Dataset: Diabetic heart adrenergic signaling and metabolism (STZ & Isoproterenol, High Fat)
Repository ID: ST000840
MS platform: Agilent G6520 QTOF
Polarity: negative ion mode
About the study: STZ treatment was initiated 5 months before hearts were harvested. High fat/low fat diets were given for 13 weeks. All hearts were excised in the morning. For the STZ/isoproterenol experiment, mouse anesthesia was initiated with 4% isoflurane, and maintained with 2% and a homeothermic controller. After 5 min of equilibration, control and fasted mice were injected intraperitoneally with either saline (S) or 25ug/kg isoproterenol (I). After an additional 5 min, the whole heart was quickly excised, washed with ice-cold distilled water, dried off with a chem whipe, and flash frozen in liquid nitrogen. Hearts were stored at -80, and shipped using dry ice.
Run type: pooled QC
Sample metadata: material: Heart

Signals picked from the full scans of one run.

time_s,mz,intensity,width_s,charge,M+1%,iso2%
1424,366.876,1.0e3,84,-,-,-
1425,287.902,1.4e3,87,-,-,-
1428,364.877,1.8e3,129,-,-,-
1432,156.938,1.5e3,6,-,-,-
1433,196.897,2.0e3,64,-,-,-
1438,330.901,9.2e2,29,-,-,-
1440,332.848,9.5e2,55,-,-,-
1446,395.854,1.0e3,71,-,-,-
1448,474.828,1.7e3,24,-,-,-
1448,158.919,9.6e2,16,-,-,-
1449,463.961,2.7e3,14,1,16,17
1449,347.030,1.4e3,34,-,-,-
1449,983.972,1.2e3,71,-,-,-
1449,368.990,9.8e2,10,-,-,-
1450,503.985,3.1e3,13,1,19,-
1450,272.873,2.7e3,127,-,-,-
1450,469.964,1.3e3,12,-,-,-
1450,529.970,8.4e2,11,-,-,-
1451,262.996,3.9e3,25,1,19,-
1451,306.066,3.4e3,70,1,16,-
1451,581.952,1.2e3,11,-,-,-
1451,483.967,1.1e3,12,-,-,-
1451,456.817,1.0e3,17,-,-,-
1451,370.854,9.6e2,15,-,-,-
1451,559.049,8.5e2,26,-,-,-
1452,396.851,3.6e3,179,1,36,28
1452,194.903,3.1e3,12,-,-,-
1452,346.044,1.7e3,16,-,-,-
1452,407.999,1.4e3,12,-,-,-
1452,534.794,1.2e3,24,-,-,-
1453,357.078,1.2e3,16,-,-,-
1453,603.942,1.0e3,98,-,-,-
1453,525.965,9.8e2,10,-,-,-
1453,485.956,9.8e2,16,-,-,-
1453,294.982,9.8e2,22,-,-,-
1453,412.814,8.8e2,42,-,-,-
1455,397.851,1.0e3,26,-,-,-
1457,335.890,1.6e3,162,-,-,-
1458,360.958,1.9e3,12,-,-,-
1458,156.941,1.3e3,12,-,-,-
1458,196.899,1.2e3,12,-,-,-
1460,344.998,2.0e3,11,-,-,-
1460,210.920,1.9e3,10,-,-,-
1460,440.858,1.1e3,161,-,-,-
1463,138.934,1.2e3,148,-,-,-
1463,176.038,8.4e2,79,-,-,-
1467,370.858,8.5e2,30,-,-,-
1469,311.895,1.2e3,26,-,-,-
1471,350.849,9.0e2,9,-,-,-
1473,535.068,1.1e3,30,2,45,-
1473,347.028,1.0e3,9,-,-,-
1475,314.893,1.1e3,22,-,-,-
1475,330.906,9.5e2,7,-,-,-
1479,196.897,1.7e3,27,-,-,-
1480,229.003,9.6e2,36,-,-,-
1482,116.954,1.6e3,126,-,-,-
1482,256.226,9.5e2,79,-,-,-
1483,207.061,2.0e3,207,-,-,-
1483,347.030,1.1e3,53,-,-,-
1486,350.848,8.5e2,90,-,-,-
1487,294.879,1.2e3,51,-,-,-
1487,338.982,1.1e3,8,-,-,-
1488,370.854,1.3e3,26,-,-,-
1489,643.999,8.5e2,10,-,-,-
1490,312.489,2.0e3,12,-,-,-
1490,329.475,1.1e3,14,-,-,-
1490,562.007,1.0e3,16,-,-,-
1490,261.505,9.6e2,9,-,-,-
1491,194.897,2.2e3,10,-,-,-
1491,251.501,1.2e3,17,-,-,-
1492,290.486,3.8e3,14,-,-,-
1492,206.060,2.5e3,14,-,-,-
1492,266.080,2.0e3,15,-,-,-
1492,78.955,1.1e3,13,-,-,-
1492,442.057,1.0e3,12,-,-,-
1492,250.047,1.0e3,11,-,-,-
1492,347.037,9.4e2,19,-,-,-
1492,625.987,8.3e2,15,-,-,-
1493,346.044,3.8e3,13,-,-,-
1493,500.005,3.3e3,13,1,23,-
1493,338.479,2.8e3,16,2,52,-
1493,269.509,2.7e3,12,2,30,-
1493,172.517,2.6e3,14,-,-,-
1493,599.991,2.0e3,12,-,-,-
1493,581.980,1.8e3,13,1,41,23
1493,506.014,1.5e3,13,-,-,-
1493,504.006,1.1e3,11,-,-,-
1494,677.967,1.1e3,14,-,-,-
1494,312.983,9.4e2,8,-,-,-
1494,162.072,8.7e2,13,-,-,-
1495,382.087,2.7e3,14,1,23,-
1495,342.473,1.3e3,12,-,-,-
1495,377.466,1.3e3,13,-,-,-
1495,251.498,1.0e3,7,-,-,-
1496,352.846,1.4e3,53,-,-,-
1496,293.880,1.3e3,50,-,-,-
1497,274.871,1.7e3,241,-,-,-
1498,194.905,2.3e3,8,-,-,-
1500,318.874,1.0e3,89,-,-,-
1504,120.032,8.3e2,69,-,-,-
